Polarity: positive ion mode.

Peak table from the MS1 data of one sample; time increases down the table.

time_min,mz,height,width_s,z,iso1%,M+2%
11.04,125.969,2.1e1,6,-,-,-
11.04,177.055,7.1e0,12,-,-,-
11.05,245.877,2.4e1,27,-,-,-
11.05,113.012,1.2e1,5,-,-,-
11.05,110.978,1.0e1,8,-,-,-
11.05,114.075,7.1e0,7,-,-,-
11.05,102.006,6.1e0,9,-,-,-
11.07,100.958,2.5e1,6,-,-,-
11.07,154.969,2.2e1,11,-,-,-
11.07,147.931,2.0e1,17,-,-,-
11.07,161.970,8.9e0,10,-,-,-
11.07,133.934,7.1e0,9,-,-,-
11.07,296.872,7.0e0,7,-,-,-
11.09,114.955,1.7e1,5,-,-,-
11.09,170.094,5.1e0,10,-,-,-
11.12,116.972,1.4e1,8,-,-,-
11.12,223.988,1.3e1,18,-,-,-
11.12,153.128,1.3e1,9,-,-,-
11.14,102.507,2.4e1,9,-,-,-
11.14,135.973,2.2e1,14,-,-,-
11.14,128.955,1.5e1,12,-,-,-
11.14,124.960,1.4e1,10,-,-,-
11.14,100.241,9.8e0,8,-,-,-
11.14,110.959,8.2e0,7,-,-,-
11.14,171.150,7.0e0,10,-,-,-
11.15,159.964,1.3e1,17,-,-,-
11.15,144.962,1.2e1,13,-,-,-
11.15,102.958,8.9e0,10,-,-,-
11.15,482.833,7.1e0,6,-,-,-
11.19,149.930,1.8e1,16,-,-,-
11.19,250.863,1.6e1,7,-,-,-
11.22,125.963,2.4e1,17,-,-,-
11.22,141.986,2.2e1,14,-,-,-
11.22,171.152,1.1e1,6,-,-,-
11.22,391.806,6.1e0,10,-,-,-
11.24,108.961,1.4e1,19,-,-,-
11.26,103.962,1.1e1,23,-,-,-
11.26,389.803,6.1e0,7,-,-,-
11.27,116.967,1.2e1,9,-,-,-
11.27,174.951,8.1e0,7,-,-,-
